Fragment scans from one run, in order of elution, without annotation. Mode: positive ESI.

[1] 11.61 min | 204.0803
105.0286 37
123.0764 39
132.0642 36
135.9677 44
144.0463 42
148.0921 40
158.1164 100
160.1026 60
163.1002 67
186.1145 34
188.0384 96

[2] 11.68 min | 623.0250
125.9897 19
175.0381 24
262.0034 12
267.9517 12
299.1207 11
299.1670 12
354.0859 12
371.9662 16
378.1193 16
395.9634 18
413.9777 19
415.9726 15
455.9855 20
469.1245 11
470.1672 12
540.0104 95
558.0192 40
559.0184 13
582.3051 19
620.2490 25
620.2889 15
623.0284 100

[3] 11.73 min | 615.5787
130.0246 6
143.9873 5
175.0325 10
182.0947 5
204.0672 5
231.0801 5
245.0267 6
260.0525 4
326.1072 6
356.0687 6
379.1839 5
390.0338 5
401.0418 5
407.0021 5
418.9831 5
422.2177 5
451.1905 5
495.0757 5
559.5132 4
580.1885 5
613.2101 6
615.5789 100

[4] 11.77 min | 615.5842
126.0168 5
175.0345 11
203.0323 5
203.0662 6
229.1383 5
253.1152 6
253.9893 6
304.0517 6
354.0399 5
364.2273 5
366.2866 5
461.1776 5
541.2181 5
545.0175 5
559.5222 5
560.5247 5
615.5801 100

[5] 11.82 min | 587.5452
147.0095 5
175.0303 20
250.0710 5
255.1555 5
297.2378 5
313.0848 5
314.0635 5
329.1393 4
335.0941 4
366.1068 6
371.1674 6
381.0592 4
401.1830 6
437.1938 9
473.1340 4
542.1809 7
585.1918 5
587.5468 100

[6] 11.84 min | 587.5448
111.0809 8
175.0335 24
188.0642 7
193.0073 6
196.0139 6
204.9854 6
226.9508 6
243.0822 7
247.0955 6
270.1439 5
283.0622 6
295.1241 7
313.0317 6
355.2757 6
359.1408 6
368.1346 6
392.1601 6
437.1878 20
502.1567 6
544.2371 6
584.2444 6
587.5510 100

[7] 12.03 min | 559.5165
152.0314 5
162.0518 5
173.9574 5
175.0343 16
177.0503 5
182.0745 5
189.0856 10
192.0998 5
266.1104 5
294.1049 6
307.1679 5
335.1770 5
401.1816 5
410.0810 5
413.1881 6
423.2287 6
430.1495 5
458.1920 5
524.1657 5
542.2147 6
543.5182 5
559.5141 100

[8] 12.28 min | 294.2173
104.0043 6
118.0675 7
125.0697 38
136.0752 8
137.0704 7
145.0661 6
158.0574 7
162.0878 6
163.1244 8
180.1022 8
191.1114 5
193.1315 10
194.1344 8
201.0982 9
221.1631 13
237.1156 7
247.1442 31
249.1600 100
250.1650 9
254.1352 7
254.2870 10
294.2203 25

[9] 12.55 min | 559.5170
132.9861 8
161.0384 5
175.0335 13
176.0609 5
229.1537 6
250.1776 6
271.0715 5
275.1392 6
312.0949 6
351.0335 7
366.1271 6
375.2570 5
389.2338 6
399.0485 5
421.1621 5
459.1628 5
497.3220 5
557.2250 8
559.5179 100

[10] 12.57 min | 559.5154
131.0396 5
159.0994 6
160.0352 6
161.0160 6
175.0369 10
211.0389 6
213.1053 5
229.1552 9
239.1173 5
255.0345 5
261.0580 6
310.0134 6
323.1127 6
325.0334 5
330.0566 7
334.0884 5
394.1085 6
424.1183 5
557.2542 6
559.5139 100

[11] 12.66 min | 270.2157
112.0740 9
126.0857 17
136.0627 11
139.0794 7
140.1063 14
167.0716 8
167.1152 10
168.1001 42
169.0846 7
180.1350 10
195.0689 7
197.1304 10
199.1410 6
207.0767 7
207.1449 26
210.1110 12
212.1280 9
224.1275 39
225.1591 100
226.1393 51
227.1451 6
270.2131 13

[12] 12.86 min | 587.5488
175.0370 6
177.0649 3
184.0845 3
187.0451 3
200.9756 3
282.0773 4
290.0664 3
295.0853 5
303.0527 3
332.0722 3
349.0382 3
436.2285 3
437.1913 3
442.1309 4
457.1981 3
471.1705 6
483.0403 3
584.2550 3
585.4632 3
587.5465 100

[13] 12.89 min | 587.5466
160.0430 3
175.0310 8
211.0034 3
273.0605 4
468.2611 3
518.1775 3
587.5484 100

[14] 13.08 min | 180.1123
95.0547 10
96.0521 5
119.0469 100
120.0507 15
121.0605 12
124.0881 5
136.0832 10
137.0710 6
137.0932 9
138.0860 6
150.1101 4
178.1210 37

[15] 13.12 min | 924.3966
126.0527 8
147.0770 6
167.0332 8
186.0736 14
197.0430 10
204.0854 52
211.1390 8
212.1005 8
215.0569 6
229.1528 37
230.1111 17
244.1336 16
245.1161 12
274.0915 100
275.0945 11
292.1014 44
293.1062 8
344.1815 9
366.1378 9
440.2509 25
495.1703 12
922.0143 17

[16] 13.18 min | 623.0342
247.9284 4
289.9419 6
291.9409 5
331.9522 14
333.9456 5
351.9598 6
352.9440 4
353.9587 6
393.9714 23
395.9669 4
413.9731 16
415.9721 15
455.9866 20
457.9823 5
475.9913 25
477.9878 38
478.9873 6
540.0062 100
541.0073 12
558.0161 30
559.0148 8
623.0333 95

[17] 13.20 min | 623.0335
125.9906 6
269.9352 6
289.9435 8
290.9272 6
329.9543 5
331.9521 14
351.9577 8
352.9441 5
353.9564 7
393.9692 23
395.9672 6
413.9772 16
415.9725 17
455.9889 19
457.9838 6
475.9951 23
477.9890 38
478.9859 7
540.0048 100
541.0082 13
558.0139 37
623.0316 88

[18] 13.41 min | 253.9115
110.0732 10
112.9966 8
117.9597 6
133.9738 6
156.0791 6
172.9273 8
176.1171 6
184.9285 18
186.9634 7
188.9283 10
190.9613 5
194.9247 5
197.1298 11
202.9393 100
203.9389 7
204.9834 6
211.1428 7
217.9330 5
220.9499 16
225.9522 16
229.9227 5
229.9555 5

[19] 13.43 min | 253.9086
110.0674 14
133.9732 13
166.9188 6
172.9288 8
184.9277 33
188.9251 14
190.9399 6
194.9275 16
197.1239 6
202.9376 100
203.9129 7
203.9415 6
204.9456 6
204.9788 27
206.9344 15
211.9367 9
219.9504 9
220.9464 12
225.9572 9
242.8868 7
246.9168 7
247.9372 8

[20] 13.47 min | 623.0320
204.9725 4
289.9415 8
290.9272 4
331.9522 15
351.9590 10
352.9453 4
353.9526 5
393.9688 28
395.9679 5
413.9758 14
415.9736 17
455.9864 17
457.9827 8
475.9938 28
477.9905 44
478.9886 5
540.0060 100
541.0103 10
558.0156 34
559.0156 4
623.0328 90

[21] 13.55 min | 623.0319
125.9911 5
287.9473 4
289.9443 5
329.9554 5
331.9546 7
333.9479 4
351.9581 8
353.9587 4
373.9619 4
393.9701 21
413.9747 12
415.9716 13
455.9868 19
457.9819 8
475.9925 20
477.9892 33
478.9896 5
540.0057 96
541.0096 11
558.0169 34
623.0333 100

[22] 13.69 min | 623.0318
125.9898 5
289.9418 8
329.9570 5
331.9533 11
351.9584 10
353.9539 4
393.9706 25
395.9692 5
413.9772 15
415.9728 17
455.9875 19
457.9849 5
475.9943 23
477.9887 43
540.0061 99
541.0092 10
558.0157 35
559.0194 4
623.0321 100

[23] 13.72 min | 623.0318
289.9417 7
291.9379 6
311.9443 4
329.9592 5
331.9535 10
333.9483 4
351.9613 8
353.9544 5
391.9735 4
393.9706 24
395.9680 5
413.9774 13
415.9736 12
455.9885 21
457.9817 6
475.9941 20
477.9877 40
478.9830 5
540.0052 100
541.0092 13
558.0162 35
623.0323 99

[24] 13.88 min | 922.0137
152.0586 5
192.0678 6
204.0844 8
274.0993 7
283.0934 6
292.1031 6
324.1679 6
412.9971 6
515.8975 7
517.2868 6
761.5373 6
882.7114 6
922.0054 100

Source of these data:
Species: Staphylococcus aureus
Instrument: maXis
Preparation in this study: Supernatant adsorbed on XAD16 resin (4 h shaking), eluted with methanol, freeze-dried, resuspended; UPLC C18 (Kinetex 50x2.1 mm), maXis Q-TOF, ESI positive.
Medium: BHI liquid medium
Material: culture supernatant XAD16 extract
Method: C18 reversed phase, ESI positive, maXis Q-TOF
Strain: JE2
Treatment: monoculture
Setting: anaerobic culture
Title: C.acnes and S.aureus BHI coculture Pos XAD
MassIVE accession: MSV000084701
